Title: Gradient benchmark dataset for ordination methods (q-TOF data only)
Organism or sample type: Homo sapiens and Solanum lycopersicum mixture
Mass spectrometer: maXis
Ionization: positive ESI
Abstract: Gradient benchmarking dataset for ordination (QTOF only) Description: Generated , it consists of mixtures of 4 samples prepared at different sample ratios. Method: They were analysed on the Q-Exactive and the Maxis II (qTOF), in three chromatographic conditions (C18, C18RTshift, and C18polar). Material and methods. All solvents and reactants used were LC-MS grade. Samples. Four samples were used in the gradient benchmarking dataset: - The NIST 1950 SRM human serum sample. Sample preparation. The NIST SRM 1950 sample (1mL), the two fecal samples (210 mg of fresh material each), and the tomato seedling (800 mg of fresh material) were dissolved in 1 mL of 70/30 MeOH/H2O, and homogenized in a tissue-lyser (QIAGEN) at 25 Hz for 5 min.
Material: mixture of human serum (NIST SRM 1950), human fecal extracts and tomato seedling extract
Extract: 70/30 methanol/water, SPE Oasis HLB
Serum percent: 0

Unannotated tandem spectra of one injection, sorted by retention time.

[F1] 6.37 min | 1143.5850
above 25% of base peak: m/z 563.2866
5-25%: m/z 564.2909; 263.2383; 337.2639; 209.0063; 245.2286; 191.0016; 565.2836; 133.1024; 625.2471; 563.1825; 111.0417
below 5%: m/z 599.5004; 121.0993; 471.2368; 338.2686; 619.2388

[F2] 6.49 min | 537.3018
above 25% of base peak: m/z 537.3045
5-25%: m/z 351.2889
below 5%: m/z 419.1047; 121.0955; 144.0836; 269.2275; 259.0757

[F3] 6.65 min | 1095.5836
above 25% of base peak: m/z 539.2886; 239.2366; 540.2920
5-25%: m/z 313.2733; 541.2905; 191.0010
below 5%: m/z 240.2401; 209.0110; 257.2473; 127.0385; 314.2786; 111.0425; 265.0383; 109.0285; 221.2249; 542.2952; 355.2847; 132.9950

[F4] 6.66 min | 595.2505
above 25% of base peak: m/z 595.2469; 300.9924; 282.9803; 331.2165
5-25%: m/z 264.9687; 313.2057; 369.2321; 375.0306; 387.2421; 577.2313; 201.0084; 219.0168; 535.2200; 242.9855; 246.9563; 240.9696; 332.2191; 357.0179; 182.9993
below 5%: m/z 302.9904; 536.2264; 331.1824; 161.0124; 162.9910; 493.2207; 198.9596; 376.0328; 258.9820

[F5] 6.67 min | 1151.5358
above 25% of base peak: m/z 595.2464
5-25%: m/z 596.2499; 613.2595; 597.2475
below 5%: m/z 614.2639; 925.5306; 577.2297; 598.2523; 375.0301; 595.1339; 636.2719; 615.2602

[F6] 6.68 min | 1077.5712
above 25% of base peak: m/z 539.2888
5-25%: m/z 313.2726; 540.2930; 239.2378; 541.2847; 209.0105; 314.2747; 191.0004
below 5%: m/z 240.2439; 184.0704; 595.2543; 520.3344; 257.2452; 159.0665; 622.0225; 166.9988; 313.2076; 127.0375; 539.1874; 111.0432; 613.2623; 109.0982; 540.1720; 175.0119; 109.0282; 265.0414; 1077.5714; 355.2857

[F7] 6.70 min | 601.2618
above 25% of base peak: m/z 601.2620
5-25%: m/z 270.9850
below 5%: m/z 599.2324; 167.1076; 335.2177; 147.1152; 171.1167; 287.1718; 558.0386; 139.1127; 313.2708; 165.0883; 581.2516; 173.1288; 96.0919; 91.0568; 120.0842; 508.3417; 233.1490; 168.1166; 198.9784

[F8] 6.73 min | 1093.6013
above 25% of base peak: m/z 539.2881; 537.3049; 239.2377
5-25%: m/z 540.2941; 538.3085; 313.2741; 191.0015
below 5%: m/z 127.0380; 209.0107; 541.2885; 240.2407; 257.2458; 111.0431; 265.0389; 109.1004; 314.2774; 537.2320; 355.2836; 123.1171

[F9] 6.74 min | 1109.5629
above 25% of base peak: m/z 595.2480; 313.2742; 596.2501
5-25%: m/z 613.2593; 1109.5527; 239.2377; 597.2510; 331.2871; 614.2481
below 5%: m/z 598.2515; 622.0494; 314.2716; 615.2614; 467.1835; 636.2551; 282.9883; 613.1281; 121.0585; 240.2399

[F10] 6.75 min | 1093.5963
above 25% of base peak: m/z 537.3029; 539.2886; 538.3081
5-25%: m/z 239.2370; 540.2910; 313.2743; 191.0009
below 5%: m/z 209.0105; 541.2905; 240.2413; 257.2432; 127.0397; 109.0260; 314.2763; 137.1304; 111.0432; 353.2676; 109.1003; 579.2726

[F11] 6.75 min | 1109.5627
above 25% of base peak: m/z 595.2478; 596.2534
5-25%: m/z 313.2724; 613.2578; 1109.5630; 239.2372; 331.2838; 614.2662; 597.2462
below 5%: m/z 622.0245; 313.2324; 539.2766; 553.2850; 300.9910; 537.3145; 595.1233; 596.1806; 465.2535; 282.9725; 535.2426; 599.2400; 353.2644; 636.2820; 81.0710; 537.2446; 369.2405; 598.2559

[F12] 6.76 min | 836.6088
above 25% of base peak: m/z 836.6026
5-25%: m/z 253.1975; 271.2045
below 5%: m/z 833.4706; 818.6008; 254.1969; 124.1141; 834.4728; 819.5917; 595.2523; 283.2445; 255.2086; 333.1484; 538.3101; 157.1024; 243.2050; 159.1199; 109.1009; 537.3027; 114.0900; 158.1078; 173.1336; 275.2089; 217.1661

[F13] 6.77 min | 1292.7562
above 25% of base peak: m/z 1292.7455
5-25%: m/z 396.3286; 414.3369; 397.3245; 423.2682; 415.3444; 253.1967; 836.6233; 837.6177
below 5%: m/z 271.2033; 387.2542; 378.3145; 191.1407; 416.3344; 180.1447; 1130.6981; 252.1845; 405.2684; 537.3080; 153.0196; 1160.7413; 321.2590; 303.0478; 272.2049; 735.3820; 145.0404; 157.0983; 601.2740

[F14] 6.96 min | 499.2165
above 25% of base peak: m/z 218.9961; 317.1768; 335.1863; 257.0132; 200.9830
5-25%: m/z 190.9641; 471.1776; 336.1915; 453.1691; 164.9632; 184.0749; 318.1874; 239.0009; 425.1747; 220.9870; 242.0018; 227.0001; 259.0298; 172.9497; 443.1941; 440.2058; 242.9943; 198.9675; 275.0284; 437.2020; 397.1707; 131.0351; 182.9717

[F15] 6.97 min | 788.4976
above 25% of base peak: m/z 788.4952
5-25%: m/z 292.1890; 335.2608; 140.0699
below 5%: m/z 499.2007; 492.2405; 524.1091

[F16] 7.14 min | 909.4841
above 25% of base peak: m/z 909.4805
5-25%: m/z 681.3460
below 5%: m/z 335.2640; 631.2509; 682.3719; 747.4604; 622.2750; 463.2339; 97.1009

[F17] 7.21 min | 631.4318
above 25% of base peak: m/z 335.1888; 353.2016
5-25%: m/z 336.1928; 317.1755; 354.2100; 318.1852
below 5%: m/z 337.0992; 337.1845; 253.0895; 91.0531; 319.1458; 335.2636; 553.2939

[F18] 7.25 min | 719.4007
above 25% of base peak: m/z 719.3939
5-25%: m/z 491.2630; 469.2019; 492.2631
below 5%: m/z 307.2314; 470.2026; 193.1199; 285.1682; 493.2487; 243.0851; 91.0405; 233.1895; 285.0966; 127.0377; 145.0501; 622.0552; 471.1902; 251.1254; 557.3480; 174.1080; 611.2117; 463.3090; 717.3900; 183.0689; 558.3497; 103.0329; 159.1183; 165.1281

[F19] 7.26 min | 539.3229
above 25% of base peak: m/z 539.3188
below 5%: m/z 185.0410; 377.2678; 259.0800; 195.0156; 203.0502; 307.2055; 311.2957; 360.2513

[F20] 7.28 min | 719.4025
above 25% of base peak: m/z 719.3947
5-25%: m/z 491.2610; 469.2047; 492.2636
below 5%: m/z 285.0994; 307.2256; 470.2098; 251.1252; 469.2838; 243.0856; 127.0366; 233.1887; 308.2330; 493.2618; 211.1281; 185.0461; 557.3447; 215.1781; 135.1149; 121.1003; 471.2055; 97.0254; 307.1593

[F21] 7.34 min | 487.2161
above 25% of base peak: m/z 204.9795; 337.2029; 242.9910; 473.2010; 186.9677
5-25%: m/z 168.9562; 150.9448; 487.2104; 228.9803; 338.2090; 319.1935; 190.9588; 355.2134; 206.9693; 224.9871; 401.1658; 474.1884; 172.9571; 470.2010; 455.1844; 245.0046; 226.9954; 419.1846; 214.9803; 335.1911; 333.1891; 340.9045; 261.0007

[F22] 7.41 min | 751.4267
above 25% of base peak: m/z 751.4271
5-25%: m/z 491.2620; 283.1546; 603.2798; 501.2395
below 5%: m/z 129.0505; 135.1196; 311.0863

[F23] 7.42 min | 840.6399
above 25% of base peak: m/z 840.6319
5-25%: m/z 255.2114; 263.2461; 256.2208; 114.0916; 161.1351
below 5%: m/z 123.1150; 165.1295; 132.0898; 823.6403; 513.1757; 721.3433

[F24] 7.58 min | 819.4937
above 25% of base peak: m/z 816.6381; 491.2603; 817.6283; 817.4670; 255.2113; 569.2895; 351.2109
5-25%: m/z 463.1457; 239.2330; 307.2305; 187.1453; 401.2826; 469.2830; 765.4442; 523.2383; 817.3727; 471.2577; 383.3016; 256.2176; 345.1768; 180.0955; 798.6288; 640.4283; 492.2680

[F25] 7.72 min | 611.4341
above 25% of base peak: m/z 317.2086
5-25%: m/z 318.2116; 351.1860; 369.1995; 303.0516
below 5%: m/z 353.2264

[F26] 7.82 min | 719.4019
above 25% of base peak: m/z 719.3958
5-25%: m/z 441.1735; 519.2921; 717.3750; 491.2593
below 5%: m/z 442.1766; 469.2003; 335.2623; 520.2930; 243.0828; 443.1804; 441.1119; 492.2654; 161.1327; 557.3470; 257.0662; 261.2223; 165.0906; 99.0474; 467.1934; 307.2278; 337.2681; 497.3150; 419.1933; 185.0438; 187.1500; 207.1413; 224.0937

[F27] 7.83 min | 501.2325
above 25% of base peak: m/z 218.9940; 337.2043; 257.0093; 473.1984; 200.9833
5-25%: m/z 190.9629; 182.9737; 164.9650; 338.2069; 136.9290; 320.1992; 239.0004; 319.1976; 259.0293; 427.1935; 237.0041; 501.2285; 228.9846; 275.0219; 337.1591; 220.9894; 382.9483; 242.9963
below 5%: m/z 328.9163; 483.2222; 438.9810; 188.9691; 356.2247

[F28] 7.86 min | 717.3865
above 25% of base peak: m/z 717.3798; 491.2579
5-25%: m/z 249.1091; 492.2616; 467.1920; 441.1722
below 5%: m/z 259.2072; 469.1974; 250.1149; 519.2927; 251.1248; 555.3251; 493.2713; 147.1142; 135.1142; 307.2160; 161.1348; 185.0442; 243.0886; 468.1854; 337.2697; 187.1453; 233.1923; 159.1161; 281.1743; 123.1169; 97.0290; 207.1381

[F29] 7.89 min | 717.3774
above 25% of base peak: m/z 717.3799; 491.2664
5-25%: m/z 467.1904; 381.1485; 337.2653; 539.3492; 492.2690; 227.1256; 657.2554; 349.2578; 622.0161; 469.1884
below 5%: m/z 464.7266

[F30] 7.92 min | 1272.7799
above 25% of base peak: m/z 1272.7823
5-25%: m/z 401.2915; 416.3514; 398.3438; 417.3514; 239.2411; 255.2135; 402.2943; 273.2215
below 5%: m/z 816.6313; 383.2793; 817.6434; 418.3583; 173.1350; 507.2486; 1142.7290; 98.0321; 673.5168

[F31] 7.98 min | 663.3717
above 25% of base peak: m/z 663.3721
5-25%: m/z 491.2587; 413.1714
below 5%: m/z 622.0270; 492.2654; 184.0720; 602.0168; 195.0989; 414.1834; 105.0667; 167.1060; 155.1059; 193.1223; 255.2126; 307.2215; 257.0052; 98.0305; 119.0808; 519.3677; 145.1052

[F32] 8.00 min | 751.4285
above 25% of base peak: m/z 751.4238
5-25%: m/z 519.2913; 473.2006
below 5%: m/z 749.4072; 748.5116; 520.3063; 203.0009; 335.2574; 247.0201

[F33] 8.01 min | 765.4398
above 25% of base peak: m/z 765.4304
5-25%: m/z 491.2668; 663.3672; 297.1654; 515.2448; 763.4347; 485.2520
below 5%: m/z 492.2657; 617.2975; 217.2003; 424.2601; 121.1011; 763.4933; 664.3790

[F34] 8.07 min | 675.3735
above 25% of base peak: m/z 675.3713
5-25%: m/z 307.2271; 491.2729; 622.0378; 227.1250; 425.1687; 207.1007; 515.3286; 492.2702; 215.1762; 153.1255
below 5%: m/z 203.1750; 308.2054; 121.0995; 426.1747; 147.0415; 81.0722; 301.0997; 163.1138; 418.1697; 111.0385

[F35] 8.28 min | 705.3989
above 25% of base peak: m/z 705.3948
5-25%: m/z 543.3577; 429.1731; 169.0260

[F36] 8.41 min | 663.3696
above 25% of base peak: m/z 663.3759; 385.1467; 622.0284
5-25%: m/z 519.2927; 386.1535; 495.2405; 204.9792; 335.2560; 209.1539
below 5%: m/z 521.3015

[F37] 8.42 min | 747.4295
above 25% of base peak: m/z 747.4274
5-25%: m/z 519.2927; 469.2018; 335.2519; 582.4138; 520.2993
below 5%: m/z 366.2727; 211.1474; 449.2035; 219.0404; 470.1947; 424.1866; 745.4399; 339.2156; 261.0039

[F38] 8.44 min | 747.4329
above 25% of base peak: m/z 747.4297
5-25%: m/z 519.2930; 469.2026
below 5%: m/z 520.2955; 335.2557; 285.0989; 497.3235; 470.2155; 211.1366; 521.2994; 243.0882; 285.1698; 469.1176; 622.0301; 251.1264; 336.2605; 127.0356; 161.1348; 469.1542; 147.1165; 363.2458; 586.3752; 293.0490; 745.3879; 267.0814; 585.3657; 133.0986; 583.4358

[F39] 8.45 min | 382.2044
above 25% of base peak: m/z 285.0992; 267.0914
5-25%: m/z 286.1047; 335.1907; 268.0938; 287.1047; 249.0873; 303.1054; 317.1860
below 5%: m/z 129.0423; 207.0323; 189.0055; 353.1994; 229.0753; 141.0678; 98.9702; 193.0541; 199.0606; 289.0860; 177.1657; 250.0797; 107.0868; 201.0438; 175.0200; 243.0843; 203.0565; 217.0734; 133.1023

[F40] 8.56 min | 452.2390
above 25% of base peak: m/z 285.1014; 267.0889
5-25%: m/z 286.1054; 339.2841; 177.0066; 303.1038; 340.2933; 268.0935; 112.9990; 261.0315; 287.1093
below 5%: m/z 249.0846; 149.0221; 219.0255; 267.0335; 287.0885; 207.1004; 169.0243; 261.2289; 341.2649; 86.0892; 211.0686; 154.0443; 92.0436; 167.0409; 304.0401

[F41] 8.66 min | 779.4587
above 25% of base peak: m/z 779.4542
5-25%: m/z 519.2891; 663.3666; 118.0746
below 5%: m/z 664.4009; 335.2534; 457.2424; 97.0709

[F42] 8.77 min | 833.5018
above 25% of base peak: m/z 833.5051
5-25%: m/z 491.2586; 365.2289; 831.4608; 563.2975; 583.3026; 492.2742; 285.1093
below 5%: m/z 237.0026

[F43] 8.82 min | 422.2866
above 25% of base peak: m/z 155.0100; 183.0398; 98.9831
5-25%: m/z 156.0129
below 5%: m/z 169.0234; 142.0797; 173.0156

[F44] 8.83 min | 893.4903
above 25% of base peak: m/z 893.4868
5-25%: m/z 681.3467; 731.4432; 211.1293; 260.2136; 313.2667; 169.0574; 721.3937; 145.0478; 327.2846
below 5%: m/z 548.8190; 646.8733

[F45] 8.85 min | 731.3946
above 25% of base peak: m/z 731.3951; 453.1748
5-25%: m/z 519.2906; 594.2825; 313.2719; 335.2601; 454.1703; 243.0911; 145.1019; 108.0876; 345.2448; 184.0785; 159.1119; 667.2683; 520.2865

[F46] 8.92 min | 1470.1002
above 25% of base peak: m/z 280.1296; 427.1991
5-25%: m/z 120.0796; 263.1047; 254.1134; 295.1446; 341.1427; 281.1305; 455.1904; 659.2788; 267.1505; 512.2156; 365.1418; 284.1958; 704.3042; 473.1979; 431.2681; 791.3265; 573.2478; 938.4084; 425.1844; 631.3032; 813.3350; 202.0792; 643.4109; 359.1575; 544.3470; 1154.5272

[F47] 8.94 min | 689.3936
above 25% of base peak: m/z 689.3875
5-25%: m/z 411.1602; 335.2557; 519.2921; 269.1766; 602.0248; 412.1683; 617.3016; 540.0006; 687.3665; 131.0836; 520.3082; 529.3812; 243.0817; 673.4137; 149.1361
below 5%: m/z 603.0225; 261.2222; 527.3416; 497.3156; 173.1397; 177.1285; 261.2027; 133.1019; 507.3695; 191.0130; 210.1408; 385.1839

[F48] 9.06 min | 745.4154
above 25% of base peak: m/z 745.4127; 519.2933
5-25%: m/z 467.2079; 467.1870; 469.1927; 520.2972; 184.0747; 249.1059; 743.4571; 335.2683; 227.1293; 742.4755
below 5%: m/z 706.9833; 262.9075; 79.0542; 313.2745; 251.1159; 249.0903; 743.3069; 468.2013; 301.0780

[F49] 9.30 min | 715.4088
above 25% of base peak: m/z 715.4093; 491.2663
5-25%: m/z 465.2163; 285.1073; 492.2691; 185.0407; 465.1719
below 5%: m/z 248.0512; 331.1486; 347.1645; 159.0019; 160.1199; 373.7026

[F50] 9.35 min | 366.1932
above 25% of base peak: m/z 299.1175; 281.1031; 263.1006
5-25%: m/z 307.1595; 225.0767; 300.1214; 253.1087; 233.0874; 239.0886; 203.0560; 217.0782; 269.0953; 157.0158; 254.1035; 251.0894; 289.1543; 230.0743; 128.0593; 307.2288; 147.1220; 325.1712; 346.2074; 213.0395; 215.0573; 103.0384; 290.1616; 243.1060; 221.0756

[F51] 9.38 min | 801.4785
above 25% of base peak: m/z 801.4777; 491.2630
5-25%: m/z 333.2082; 551.2787; 492.2603
below 5%: m/z 293.0471; 501.1651; 334.2061; 731.4193; 395.0787; 519.2913; 98.9862; 119.0826; 622.0211
